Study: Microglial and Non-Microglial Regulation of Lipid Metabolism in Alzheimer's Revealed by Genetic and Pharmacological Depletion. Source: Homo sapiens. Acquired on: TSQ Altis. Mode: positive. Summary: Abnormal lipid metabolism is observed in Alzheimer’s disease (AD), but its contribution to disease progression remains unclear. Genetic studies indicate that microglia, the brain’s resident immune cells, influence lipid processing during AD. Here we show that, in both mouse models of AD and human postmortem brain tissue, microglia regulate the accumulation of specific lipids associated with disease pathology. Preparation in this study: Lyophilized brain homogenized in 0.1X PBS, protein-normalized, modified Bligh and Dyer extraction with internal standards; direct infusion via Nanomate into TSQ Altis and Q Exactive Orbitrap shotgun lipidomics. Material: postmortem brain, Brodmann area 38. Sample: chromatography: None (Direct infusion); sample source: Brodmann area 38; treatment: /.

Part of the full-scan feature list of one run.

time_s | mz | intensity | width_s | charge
344 | 906.6 | 3.8e5 | 6 | -
344 | 607.8 | 2.8e5 | 7 | -
345 | 664.5 | 5.1e5 | 10 | -
345 | 663.7 | 3.7e5 | 18 | -
345 | 922.2 | 2.9e5 | 34 | -
345 | 699.5 | 2.8e5 | 26 | -
345 | 658.8 | 2.7e5 | 24 | -
345 | 686.5 | 2.6e5 | 18 | -
345 | 779.7 | 7.9e5 | 23 | -
345 | 708.9 | 5.1e5 | 13 | -
345 | 669.6 | 4.8e5 | 13 | -
345 | 878.7 | 3.8e5 | 14 | -
345 | 673.4 | 3.1e5 | 48 | -
345 | 703.4 | 2.9e5 | 20 | -
345 | 899.3 | 2.9e5 | 7 | 1
345 | 919.6 | 2.7e5 | 30 | -
345 | 903.3 | 2.6e5 | 23 | -
346 | 885.6 | 4.7e5 | 5 | -
346 | 997.2 | 3.4e5 | 21 | -
346 | 618.4 | 3.3e5 | 5 | -
346 | 611.0 | 3.1e5 | 30 | -
346 | 964.7 | 3.0e5 | 23 | -
346 | 611.8 | 2.9e5 | 13 | -
346 | 876.3 | 2.8e5 | 8 | -
347 | 763.6 | 5.2e5 | 350 | -
347 | 821.3 | 4.4e5 | 6 | -
347 | 749.5 | 3.8e5 | 58 | -
347 | 857.6 | 3.7e5 | 60 | -
347 | 884.5 | 3.2e5 | 9 | -
347 | 746.2 | 3.1e5 | 12 | -
348 | 928.6 | 3.4e5 | 17 | -
348 | 643.4 | 3.2e5 | 14 | -
348 | 895.1 | 3.1e5 | 9 | -
348 | 616.9 | 3.1e5 | 34 | -
348 | 896.0 | 3.1e5 | 26 | -
348 | 626.7 | 2.7e5 | 22 | -
348 | 901.5 | 2.7e5 | 24 | -
349 | 652.4 | 3.6e5 | 41 | -
349 | 980.7 | 3.2e5 | 7 | -
349 | 684.2 | 3.2e5 | 4 | -
349 | 854.1 | 3.0e5 | 7 | -
349 | 635.5 | 2.8e5 | 10 | -
349 | 601.1 | 3.4e5 | 10 | -
349 | 637.2 | 3.2e5 | 8 | -
349 | 630.0 | 3.2e5 | 12 | -
349 | 649.6 | 2.6e5 | 4 | -
350 | 851.6 | 5.2e5 | 13 | -
350 | 662.0 | 4.2e5 | 15 | -
350 | 676.6 | 3.8e5 | 6 | -
350 | 732.0 | 3.2e5 | 17 | -
350 | 609.0 | 2.7e5 | 6 | -
350 | 872.6 | 2.7e5 | 33 | -
350 | 634.8 | 2.7e5 | 7 | -
351 | 824.5 | 4.3e5 | 70 | -
351 | 657.9 | 2.9e5 | 10 | -
351 | 720.9 | 2.7e5 | 18 | -
351 | 900.3 | 2.6e5 | 6 | -
352 | 724.5 | 6.4e5 | 26 | -
352 | 750.4 | 5.0e5 | 13 | -
352 | 677.9 | 3.6e5 | 17 | -
352 | 663.4 | 3.1e5 | 13 | -
352 | 636.7 | 2.8e5 | 26 | -
352 | 897.8 | 2.8e5 | 53 | -
353 | 624.5 | 4.2e5 | 7 | -
353 | 650.0 | 3.6e5 | 18 | -
353 | 842.0 | 3.1e5 | 8 | -
353 | 640.1 | 3.0e5 | 28 | -
353 | 890.5 | 2.9e5 | 15 | -
353 | 807.9 | 2.7e5 | 14 | -
354 | 830.6 | 6.8e5 | 13 | -
354 | 631.4 | 5.8e5 | 63 | -
354 | 630.4 | 4.9e5 | 7 | -
354 | 827.6 | 4.4e5 | 13 | -
354 | 749.0 | 3.9e5 | 30 | -
354 | 605.5 | 3.2e5 | 26 | -
354 | 627.3 | 3.1e5 | 18 | -
354 | 615.0 | 3.0e5 | 18 | -
354 | 698.8 | 2.9e5 | 9 | -
354 | 644.6 | 2.7e5 | 22 | -
354 | 631.7 | 4.4e5 | 7 | -
354 | 639.6 | 4.3e5 | 6 | -
354 | 633.6 | 3.2e5 | 26 | -
354 | 727.2 | 3.1e5 | 18 | -
354 | 689.1 | 3.1e5 | 22 | -
354 | 882.8 | 2.8e5 | 38 | -
354 | 878.0 | 2.6e5 | 34 | -
355 | 826.2 | 3.5e5 | 6 | -
355 | 604.9 | 3.2e5 | 9 | -
355 | 613.2 | 2.9e5 | 20 | -
355 | 831.3 | 2.6e5 | 8 | -
356 | 822.7 | 4.0e5 | 14 | -
356 | 718.7 | 3.3e5 | 301 | -
356 | 621.0 | 3.1e5 | 42 | -
356 | 601.5 | 3.1e5 | 21 | -
356 | 677.5 | 2.8e5 | 37 | -
356 | 928.9 | 2.7e5 | 6 | -
356 | 686.9 | 2.7e5 | 10 | -
357 | 655.4 | 4.2e5 | 34 | -
357 | 844.8 | 4.1e5 | 27 | -
357 | 867.6 | 3.6e5 | 29 | -
